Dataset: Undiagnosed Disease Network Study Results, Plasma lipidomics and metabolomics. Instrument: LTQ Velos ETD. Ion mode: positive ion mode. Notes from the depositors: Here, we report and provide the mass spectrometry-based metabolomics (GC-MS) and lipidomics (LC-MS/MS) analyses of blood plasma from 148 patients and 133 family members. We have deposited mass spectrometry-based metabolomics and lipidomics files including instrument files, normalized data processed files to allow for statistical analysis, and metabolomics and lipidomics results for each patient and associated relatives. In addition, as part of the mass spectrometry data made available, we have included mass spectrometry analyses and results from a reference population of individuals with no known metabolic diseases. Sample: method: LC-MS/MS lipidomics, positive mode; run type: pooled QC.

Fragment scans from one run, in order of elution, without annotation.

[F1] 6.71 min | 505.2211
120.966 : 19; 163.014 : 19; 195.003 : 24; 425.267 : 20; 445.214 : 30; 445.265 : 100; 446.235 : 37; 486.419 : 18; 487.425 : 19; 491.155 : 17

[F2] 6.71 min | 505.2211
364.305 : 5; 407.221 : 14; 445.202 : 42; 446.339 : 11; 468.461 : 17; 469.469 : 19; 486.387 : 27; 487.385 : 100; 488.332 : 56; 496.982 : 6

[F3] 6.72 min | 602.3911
503.039 : 21; 532.156 : 4; 542.354 : 16; 543.308 : 10; 544.371 : 100; 584.381 : 9; 585.467 : 28; 593.901 : 5

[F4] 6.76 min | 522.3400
184.062 : 32; 185.041 : 11; 186.024 : 4; 502.368 : 3; 503.360 : 100; 504.308 : 63

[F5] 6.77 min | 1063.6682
502.304 : 14; 520.311 : 81; 526.301 : 13; 534.346 : 7; 542.387 : 13; 543.390 : 17; 544.318 : 100; 558.318 : 7; 623.401 : 28; 647.408 : 31

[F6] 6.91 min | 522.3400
184.072 : 27; 185.103 : 11; 186.065 : 6; 502.500 : 5; 503.407 : 51; 504.374 : 100

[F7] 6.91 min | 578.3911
147.174 : 3; 165.144 : 3; 279.277 : 3; 403.423 : 4; 520.336 : 100; 541.567 : 4; 542.547 : 3; 559.467 : 19; 560.521 : 15

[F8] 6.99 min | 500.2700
377.236 : 2; 439.209 : 100; 439.962 : 3; 457.181 : 88; 457.781 : 3; 482.198 : 21

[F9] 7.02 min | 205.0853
106.103 : 55; 205.087 : 100

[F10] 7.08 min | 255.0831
185.151 : 7; 195.163 : 32; 199.189 : 15; 209.167 : 19; 213.066 : 95; 219.261 : 14; 236.262 : 16; 237.202 : 53; 238.148 : 7; 255.082 : 100

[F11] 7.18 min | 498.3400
104.107 : 5; 184.073 : 100; 185.077 : 40; 186.077 : 29; 480.336 : 3; 498.345 : 3

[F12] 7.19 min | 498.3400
184.047 : 100; 185.031 : 38; 186.028 : 20; 478.499 : 5; 479.315 : 81; 480.292 : 79; 480.915 : 4

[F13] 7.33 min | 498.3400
104.107 : 10; 105.110 : 3; 184.073 : 100; 185.077 : 43; 186.077 : 33; 480.335 : 5; 498.347 : 7

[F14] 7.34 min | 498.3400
184.081 : 83; 185.070 : 36; 186.069 : 20; 478.371 : 4; 479.388 : 55; 480.376 : 100; 481.399 : 3

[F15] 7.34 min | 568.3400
104.107 : 43; 146.982 : 6; 162.955 : 2; 508.282 : 2; 509.263 : 100; 568.338 : 16

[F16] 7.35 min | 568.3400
508.267 : 32; 509.264 : 100; 510.252 : 4; 549.465 : 3; 550.460 : 6; 551.415 : 8

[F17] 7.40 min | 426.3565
227.114 : 6; 241.123 : 9; 247.231 : 16; 255.161 : 13; 265.242 : 30; 269.151 : 22; 283.168 : 23; 297.191 : 20; 311.198 : 19; 367.254 : 100

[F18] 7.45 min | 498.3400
104.107 : 39; 105.110 : 12; 184.073 : 100; 185.076 : 33; 186.077 : 21; 314.278 : 2; 479.332 : 4; 480.334 : 7; 498.345 : 19

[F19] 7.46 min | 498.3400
104.129 : 7; 105.118 : 3; 184.063 : 26; 185.063 : 9; 479.334 : 100; 480.313 : 33

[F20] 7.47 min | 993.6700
104.107 : 63; 105.110 : 12; 184.073 : 100; 185.077 : 19; 478.329 : 8; 479.332 : 12; 480.335 : 7; 496.340 : 42; 497.343 : 63; 498.345 : 44

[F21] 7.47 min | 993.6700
478.342 : 12; 479.367 : 17; 480.362 : 9; 496.405 : 73; 497.358 : 100; 498.327 : 57; 511.378 : 7; 599.471 : 20; 600.481 : 36; 601.464 : 28

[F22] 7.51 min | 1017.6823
104.107 : 16; 124.999 : 2; 184.073 : 100; 478.329 : 5; 496.339 : 28; 522.355 : 7

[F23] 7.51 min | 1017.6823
478.346 : 17; 496.329 : 96; 497.037 : 4; 504.351 : 11; 510.344 : 9; 522.326 : 100; 536.366 : 6; 625.450 : 45; 679.394 : 8; 958.722 : 2

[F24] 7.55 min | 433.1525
159.080 : 3; 215.153 : 11; 223.037 : 7; 244.982 : 8; 271.207 : 9; 279.079 : 28; 321.037 : 25; 335.167 : 72; 377.074 : 100

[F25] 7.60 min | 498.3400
104.107 : 45; 105.110 : 14; 184.073 : 100; 185.077 : 38; 186.077 : 23; 479.330 : 2; 480.334 : 10; 498.345 : 23

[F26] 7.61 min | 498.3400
104.122 : 8; 105.090 : 3; 184.054 : 33; 185.053 : 13; 186.072 : 4; 478.435 : 4; 479.382 : 100; 480.372 : 69

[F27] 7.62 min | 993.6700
104.107 : 66; 105.110 : 11; 184.073 : 100; 185.076 : 18; 478.329 : 8; 479.331 : 10; 480.334 : 6; 496.339 : 41; 497.342 : 59; 498.344 : 41

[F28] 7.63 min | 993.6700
478.373 : 10; 479.383 : 17; 480.302 : 10; 496.314 : 70; 497.314 : 100; 498.314 : 66; 511.372 : 6; 599.369 : 16; 600.418 : 32; 601.416 : 33

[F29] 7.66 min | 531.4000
104.107 : 45; 105.110 : 13; 184.073 : 100; 185.077 : 34; 186.077 : 20; 512.391 : 8; 513.393 : 15; 531.405 : 64

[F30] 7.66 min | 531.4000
184.072 : 28; 185.077 : 9; 186.082 : 3; 511.505 : 3; 512.441 : 100; 513.415 : 61

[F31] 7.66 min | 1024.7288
104.107 : 61; 184.073 : 100; 258.110 : 3; 478.328 : 10; 496.339 : 63; 511.388 : 11; 529.398 : 66

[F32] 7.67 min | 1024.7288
478.328 : 14; 496.329 : 80; 510.345 : 6; 511.395 : 16; 529.354 : 100; 543.409 : 7; 599.448 : 28; 632.499 : 31; 965.691 : 2

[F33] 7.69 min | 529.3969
184.066 : 43; 185.046 : 6; 511.414 : 96; 512.376 : 100

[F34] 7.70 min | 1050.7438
104.107 : 58; 184.073 : 100; 185.077 : 4; 258.110 : 3; 504.345 : 9; 511.388 : 10; 522.356 : 48; 523.358 : 11; 529.399 : 48; 530.402 : 11

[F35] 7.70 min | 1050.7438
504.318 : 16; 511.364 : 15; 522.351 : 100; 523.329 : 3; 528.685 : 7; 529.350 : 100; 536.308 : 7; 543.364 : 7; 625.403 : 34; 632.469 : 32

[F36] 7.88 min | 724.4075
621.227 : 9; 637.387 : 15; 638.292 : 100; 664.688 : 3; 675.413 : 8; 689.525 : 4; 690.616 : 6; 692.573 : 3; 706.440 : 12; 707.567 : 13

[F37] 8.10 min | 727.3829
313.118 : 7; 369.182 : 36; 380.343 : 3; 469.077 : 3; 557.206 : 15; 613.268 : 72; 636.946 : 3; 669.330 : 100; 699.736 : 3; 727.386 : 5

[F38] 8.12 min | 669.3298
181.026 : 17; 245.094 : 7; 283.109 : 11; 313.120 : 28; 369.182 : 100; 383.198 : 3; 501.144 : 4; 557.206 : 55; 613.268 : 98; 669.331 : 47

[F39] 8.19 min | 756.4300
313.222 : 4; 341.872 : 5; 634.797 : 4; 635.613 : 9; 669.306 : 76; 725.135 : 4; 738.398 : 4; 739.244 : 4; 747.205 : 100; 748.094 : 16

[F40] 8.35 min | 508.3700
104.103 : 100; 125.017 : 3; 184.135 : 17; 240.195 : 5; 332.377 : 4; 431.357 : 8; 449.362 : 9; 489.673 : 6; 490.396 : 26; 508.365 : 22

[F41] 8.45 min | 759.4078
164.920 : 5; 184.073 : 17; 241.062 : 11; 245.093 : 18; 281.050 : 4; 283.263 : 5; 371.198 : 4; 401.208 : 100; 677.403 : 4; 701.355 : 16

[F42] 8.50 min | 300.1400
153.187 : 15; 236.268 : 10; 237.119 : 12; 239.960 : 13; 245.010 : 11; 257.903 : 9; 258.861 : 17; 264.267 : 17; 282.189 : 68; 283.231 : 100

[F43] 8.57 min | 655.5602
104.992 : 10; 301.140 : 13; 301.211 : 100; 373.162 : 6; 375.183 : 24; 377.197 : 7; 543.191 : 2; 573.416 : 8; 599.253 : 2; 637.414 : 2

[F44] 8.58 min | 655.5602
301.096 : 93; 373.206 : 13; 374.441 : 12; 375.143 : 100; 377.170 : 60; 573.393 : 45; 581.428 : 21; 597.372 : 22; 599.212 : 23; 637.470 : 25

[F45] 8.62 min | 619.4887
337.253 : 4; 339.211 : 100; 619.485 : 68

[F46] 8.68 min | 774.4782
546.470 : 11; 565.449 : 15; 671.455 : 17; 689.487 : 10; 713.468 : 10; 714.562 : 16; 715.583 : 9; 716.542 : 16; 756.557 : 21; 757.625 : 100

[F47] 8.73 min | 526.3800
104.107 : 6; 105.110 : 2; 184.073 : 100; 185.077 : 39; 186.077 : 27; 508.367 : 5; 526.376 : 16

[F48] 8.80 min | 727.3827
104.992 : 5; 148.133 : 5; 327.227 : 100; 328.230 : 23; 344.652 : 4; 346.988 : 4; 429.421 : 4; 562.515 : 5; 613.266 : 8; 629.414 : 4

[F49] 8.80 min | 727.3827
327.220 : 100; 328.229 : 28; 644.656 : 6; 645.486 : 6; 666.411 : 6; 667.257 : 14; 668.434 : 8; 669.295 : 32; 691.355 : 15; 709.442 : 9

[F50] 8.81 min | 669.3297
181.026 : 17; 245.093 : 8; 283.109 : 12; 313.119 : 32; 369.182 : 100; 383.198 : 3; 501.143 : 4; 557.206 : 55; 613.268 : 94; 669.330 : 41

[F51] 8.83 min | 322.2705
321.165 : 2; 321.210 : 47; 322.172 : 1; 322.213 : 11; 322.271 : 100; 322.335 : 1; 322.370 : 1

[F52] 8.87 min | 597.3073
319.190 : 6; 404.386 : 10; 497.404 : 8; 515.239 : 7; 539.319 : 10; 544.348 : 12; 561.451 : 7; 578.504 : 17; 579.408 : 100; 580.353 : 6

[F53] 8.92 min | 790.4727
124.999 : 15; 133.086 : 21; 184.072 : 21; 327.226 : 100; 328.230 : 17; 403.210 : 12; 485.216 : 42; 625.444 : 18; 707.449 : 69; 708.452 : 41

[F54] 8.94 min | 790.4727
485.240 : 17; 591.334 : 29; 605.653 : 34; 705.516 : 17; 707.547 : 100; 708.505 : 73; 730.660 : 14; 732.433 : 10; 772.600 : 55; 773.643 : 60

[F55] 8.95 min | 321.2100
133.105 : 22; 177.203 : 11; 195.169 : 41; 215.166 : 23; 233.150 : 12; 261.007 : 23; 265.214 : 29; 277.233 : 16; 303.278 : 100; 304.101 : 32

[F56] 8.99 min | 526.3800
104.107 : 40; 105.110 : 12; 184.073 : 100; 185.077 : 35; 186.077 : 18; 507.363 : 8; 508.366 : 10; 526.376 : 20

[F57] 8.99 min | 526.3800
184.172 : 32; 185.102 : 10; 507.426 : 100; 508.247 : 34

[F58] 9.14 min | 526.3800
104.107 : 45; 105.110 : 13; 184.073 : 100; 185.076 : 37; 186.077 : 25; 508.366 : 12; 526.376 : 29

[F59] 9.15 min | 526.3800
184.039 : 28; 185.032 : 9; 186.070 : 5; 506.454 : 4; 507.332 : 59; 508.328 : 100

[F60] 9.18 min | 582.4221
283.271 : 21; 354.219 : 3; 524.394 : 60; 525.256 : 3; 526.198 : 17; 552.049 : 3; 564.374 : 8; 565.436 : 100

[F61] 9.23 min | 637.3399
165.031 : 13; 229.098 : 2; 239.083 : 2; 241.062 : 7; 297.125 : 12; 353.187 : 100; 525.219 : 25; 581.281 : 95; 637.341 : 96

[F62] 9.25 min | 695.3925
104.106 : 2; 184.073 : 4; 327.221 : 2; 353.187 : 15; 525.222 : 3; 581.278 : 35; 637.340 : 100; 695.387 : 18

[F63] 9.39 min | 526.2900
104.107 : 7; 105.110 : 2; 167.979 : 26; 184.073 : 18; 185.077 : 6; 185.990 : 3; 186.077 : 2; 465.234 : 100; 483.245 : 4; 526.287 : 53

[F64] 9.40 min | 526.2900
167.942 : 3; 184.028 : 2; 327.266 : 4; 465.228 : 100; 482.419 : 3; 507.416 : 6; 508.382 : 11; 509.394 : 12

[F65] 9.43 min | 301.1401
169.150 : 5; 187.124 : 6; 195.195 : 4; 215.039 : 4; 240.074 : 32; 241.011 : 13; 245.214 : 11; 255.230 : 10; 283.104 : 100; 284.183 : 33

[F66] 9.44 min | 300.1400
138.100 : 4; 192.172 : 4; 215.088 : 2; 240.058 : 23; 242.098 : 5; 243.101 : 4; 243.961 : 3; 259.094 : 4; 283.256 : 100; 283.947 : 3

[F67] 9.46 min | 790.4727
591.390 : 17; 605.653 : 26; 705.099 : 9; 730.281 : 15; 731.333 : 10; 732.363 : 8; 755.408 : 7; 772.000 : 26; 772.665 : 100; 773.555 : 81

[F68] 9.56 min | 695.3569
457.189 : 14; 610.357 : 18; 611.003 : 29; 635.187 : 16; 637.404 : 100; 659.595 : 17; 676.577 : 29; 677.519 : 60; 678.533 : 24; 686.867 : 16

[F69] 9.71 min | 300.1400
108.003 : 4; 125.078 : 3; 197.183 : 3; 240.092 : 22; 253.893 : 4; 257.872 : 3; 258.886 : 9; 270.263 : 3; 282.162 : 25; 283.286 : 100

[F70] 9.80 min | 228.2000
95.123 : 3; 97.102 : 3; 109.129 : 4; 115.095 : 2; 151.184 : 3; 175.175 : 39; 186.954 : 3; 193.150 : 85; 210.180 : 15; 211.160 : 100

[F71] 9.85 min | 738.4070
191.143 : 2; 213.125 : 12; 530.263 : 1; 532.277 : 1; 548.273 : 21; 738.407 : 100

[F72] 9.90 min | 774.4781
689.500 : 30; 692.391 : 26; 699.886 : 21; 714.338 : 79; 715.298 : 29; 716.334 : 30; 717.405 : 33; 718.322 : 50; 756.611 : 58; 757.605 : 100

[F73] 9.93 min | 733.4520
604.351 : 15; 648.370 : 22; 651.310 : 30; 673.325 : 60; 675.337 : 22; 697.477 : 19; 698.509 : 35; 715.263 : 46; 716.396 : 100; 725.261 : 19

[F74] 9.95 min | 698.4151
191.122 : 5; 452.175 : 19; 508.236 : 34; 586.253 : 11; 641.633 : 6; 642.345 : 100; 681.582 : 4

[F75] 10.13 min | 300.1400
168.059 : 14; 170.150 : 7; 217.173 : 7; 240.066 : 20; 241.051 : 24; 257.097 : 8; 257.921 : 11; 258.924 : 27; 282.355 : 47; 283.350 : 100

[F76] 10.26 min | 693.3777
110.954 : 5; 128.954 : 5; 164.921 : 9; 174.128 : 7; 184.072 : 16; 202.765 : 6; 611.392 : 9; 674.375 : 21; 675.378 : 20; 693.385 : 100

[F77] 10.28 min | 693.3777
595.459 : 18; 611.487 : 32; 633.385 : 55; 634.306 : 27; 635.443 : 62; 657.578 : 19; 674.538 : 28; 675.499 : 100; 676.479 : 46; 684.311 : 19

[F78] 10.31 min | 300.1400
200.108 : 12; 222.028 : 12; 226.158 : 8; 245.252 : 17; 257.232 : 15; 258.079 : 18; 259.097 : 8; 264.310 : 10; 282.237 : 79; 283.311 : 100

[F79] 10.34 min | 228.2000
95.122 : 2; 97.111 : 3; 151.175 : 3; 175.181 : 38; 187.038 : 4; 193.167 : 83; 210.208 : 17; 211.186 : 100

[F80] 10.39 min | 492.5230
114.980 : 4; 132.007 : 16; 132.991 : 2; 156.007 : 11; 173.033 : 100; 434.471 : 12; 492.524 : 3

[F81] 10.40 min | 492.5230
114.950 : 10; 131.966 : 11; 155.970 : 11; 172.986 : 100; 433.475 : 7; 434.448 : 37; 474.332 : 4

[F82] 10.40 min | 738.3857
229.099 : 5; 548.252 : 11; 549.255 : 2; 738.388 : 100

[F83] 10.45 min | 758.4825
149.045 : 5; 184.073 : 100; 221.084 : 5; 281.051 : 13; 283.264 : 5; 283.839 : 4; 327.402 : 4; 341.016 : 11; 415.040 : 7; 699.938 : 4

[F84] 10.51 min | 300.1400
138.097 : 11; 139.017 : 33; 166.979 : 10; 168.187 : 14; 238.809 : 11; 240.054 : 38; 263.951 : 33; 271.048 : 16; 282.228 : 72; 283.190 : 100

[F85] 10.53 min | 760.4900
184.037 : 54; 281.070 : 38; 505.089 : 59; 547.315 : 62; 675.269 : 34; 700.101 : 46; 701.580 : 59; 702.522 : 79; 742.413 : 66; 743.447 : 100

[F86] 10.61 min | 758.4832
147.065 : 6; 149.045 : 6; 184.073 : 100; 221.084 : 8; 281.051 : 21; 283.262 : 5; 299.060 : 6; 341.016 : 13; 355.071 : 7; 415.037 : 10

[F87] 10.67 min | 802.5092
717.440 : 63; 720.533 : 60; 741.845 : 59; 742.587 : 67; 743.530 : 74; 744.368 : 44; 766.255 : 41; 784.621 : 70; 785.638 : 100; 790.401 : 50

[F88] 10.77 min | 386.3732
103.881 : 38; 108.101 : 39; 109.064 : 50; 116.052 : 51; 128.954 : 100; 164.920 : 96; 173.949 : 37; 253.975 : 41; 307.678 : 43; 368.337 : 87

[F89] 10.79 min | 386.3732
212.186 : 12; 326.137 : 36; 327.171 : 33; 330.123 : 10; 351.281 : 18; 356.003 : 8; 368.360 : 100; 369.326 : 43; 370.226 : 8; 378.215 : 11

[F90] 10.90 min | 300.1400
121.154 : 5; 200.188 : 12; 240.046 : 28; 241.223 : 10; 242.147 : 7; 257.924 : 10; 265.277 : 23; 281.215 : 20; 283.237 : 100; 284.184 : 16

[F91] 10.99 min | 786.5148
104.107 : 5; 128.953 : 5; 164.920 : 7; 184.073 : 100; 219.174 : 22; 309.282 : 5; 310.280 : 7; 311.294 : 10; 350.170 : 15; 701.426 : 5

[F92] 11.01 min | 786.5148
350.105 : 62; 568.364 : 100; 683.464 : 16; 701.186 : 25; 702.264 : 25; 726.394 : 35; 728.477 : 22; 729.467 : 16; 768.660 : 20; 769.616 : 34

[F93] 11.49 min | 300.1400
153.180 : 18; 240.126 : 91; 240.999 : 16; 245.069 : 12; 256.052 : 41; 258.908 : 13; 264.186 : 24; 275.941 : 13; 282.194 : 91; 283.171 : 100

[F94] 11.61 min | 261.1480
101.022 : 23; 103.061 : 21; 143.067 : 22; 150.070 : 21; 178.960 : 100; 178.997 : 23; 221.168 : 25; 235.061 : 51; 243.210 : 37; 248.859 : 22

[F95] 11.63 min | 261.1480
121.097 : 13; 135.136 : 35; 145.082 : 14; 178.921 : 12; 200.200 : 15; 201.205 : 25; 217.246 : 23; 219.263 : 13; 225.195 : 14; 243.180 : 100

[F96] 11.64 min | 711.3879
133.085 : 8; 323.172 : 8; 353.186 : 20; 383.198 : 11; 391.108 : 19; 401.212 : 7; 417.160 : 8; 447.169 : 70; 626.420 : 7; 653.336 : 100

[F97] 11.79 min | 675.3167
601.402 : 28; 615.192 : 100; 617.296 : 70; 639.417 : 48; 645.369 : 60; 646.393 : 47; 657.471 : 85; 658.585 : 36; 663.943 : 31; 673.215 : 44

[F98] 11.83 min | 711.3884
120.966 : 7; 133.086 : 6; 337.273 : 9; 439.225 : 6; 454.291 : 39; 455.295 : 10; 457.232 : 100; 458.235 : 40; 625.425 : 6; 626.419 : 12

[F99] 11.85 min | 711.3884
454.329 : 25; 457.243 : 100; 458.253 : 30; 626.578 : 12; 629.280 : 13; 651.228 : 16; 652.165 : 11; 653.318 : 59; 693.591 : 22; 703.276 : 27

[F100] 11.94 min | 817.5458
219.137 : 9; 576.242 : 81; 632.255 : 100; 632.896 : 2; 688.276 : 20; 800.628 : 5

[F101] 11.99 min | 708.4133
184.071 : 10; 600.958 : 18; 621.357 : 51; 622.335 : 100; 623.239 : 12; 626.409 : 8; 681.209 : 7; 689.786 : 14; 690.648 : 28; 691.504 : 19

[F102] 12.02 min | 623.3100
147.117 : 9; 148.120 : 4; 244.997 : 8; 295.109 : 4; 377.091 : 8; 378.094 : 7; 433.154 : 44; 434.157 : 68; 435.159 : 12; 623.316 : 100

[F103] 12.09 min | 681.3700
500.537 : 7; 547.088 : 5; 583.425 : 6; 621.333 : 35; 622.465 : 100; 625.314 : 8; 631.509 : 6; 639.445 : 30; 663.645 : 7; 672.984 : 14

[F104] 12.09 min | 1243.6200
510.211 : 3; 621.324 : 67; 622.342 : 100; 623.310 : 62; 1222.804 : 4

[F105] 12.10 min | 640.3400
341.328 : 4; 353.033 : 2; 388.256 : 2; 433.221 : 7; 434.270 : 13; 528.245 : 3; 583.488 : 7; 584.313 : 22; 622.469 : 4; 623.487 : 100

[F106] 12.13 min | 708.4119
437.282 : 3; 588.493 : 6; 605.508 : 4; 621.414 : 51; 622.323 : 100; 626.796 : 6; 648.106 : 6; 662.679 : 5; 689.757 : 6; 691.352 : 8

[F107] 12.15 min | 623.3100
147.117 : 6; 148.120 : 4; 244.997 : 6; 295.109 : 3; 377.091 : 6; 378.094 : 5; 433.153 : 36; 434.156 : 55; 435.159 : 11; 623.316 : 100

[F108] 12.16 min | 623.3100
272.192 : 11; 336.156 : 12; 433.152 : 33; 434.167 : 55; 435.212 : 12; 510.171 : 29; 511.188 : 35; 566.251 : 51; 567.220 : 100; 623.302 : 86

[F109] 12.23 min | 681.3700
262.218 : 47; 500.434 : 44; 501.471 : 21; 518.591 : 25; 519.720 : 10; 621.399 : 38; 622.337 : 57; 663.332 : 37; 664.445 : 22; 673.009 : 100

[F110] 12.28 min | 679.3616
289.360 : 14; 309.334 : 19; 397.270 : 10; 493.278 : 14; 615.005 : 13; 618.994 : 19; 619.686 : 21; 621.428 : 22; 661.596 : 36; 662.529 : 100

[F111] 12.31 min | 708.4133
622.354 : 20; 623.329 : 33; 626.068 : 20; 626.899 : 34; 648.197 : 18; 648.861 : 29; 650.237 : 50; 664.820 : 25; 690.420 : 57; 691.421 : 100

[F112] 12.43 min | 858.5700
481.843 : 36; 735.939 : 39; 773.618 : 79; 776.371 : 79; 777.227 : 41; 798.675 : 100; 800.800 : 35; 822.681 : 36; 840.484 : 92; 841.352 : 77

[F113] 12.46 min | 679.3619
335.279 : 5; 594.180 : 8; 618.869 : 7; 619.561 : 12; 621.311 : 22; 660.651 : 9; 661.514 : 34; 662.422 : 100; 663.084 : 18; 670.752 : 9

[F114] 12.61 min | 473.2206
117.010 : 8; 147.020 : 15; 165.031 : 8; 229.002 : 8; 305.129 : 8; 361.095 : 14; 361.192 : 100; 417.158 : 57; 417.255 : 38; 473.221 : 80

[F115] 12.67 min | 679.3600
291.284 : 8; 309.302 : 4; 597.451 : 7; 618.503 : 9; 619.461 : 11; 620.404 : 4; 621.469 : 13; 661.428 : 75; 662.451 : 100; 670.092 : 7

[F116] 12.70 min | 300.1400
113.135 : 22; 165.037 : 17; 168.122 : 40; 240.091 : 51; 245.196 : 15; 257.080 : 15; 258.108 : 18; 258.961 : 50; 282.259 : 100; 283.285 : 70

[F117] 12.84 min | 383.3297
157.093 : 13; 163.165 : 7; 247.276 : 18; 271.230 : 12; 281.298 : 8; 285.340 : 10; 325.005 : 13; 341.326 : 9; 365.331 : 100; 366.217 : 12

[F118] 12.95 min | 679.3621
309.253 : 4; 573.616 : 4; 597.103 : 6; 618.555 : 7; 619.278 : 8; 620.246 : 3; 621.365 : 19; 660.806 : 4; 661.453 : 59; 662.392 : 100
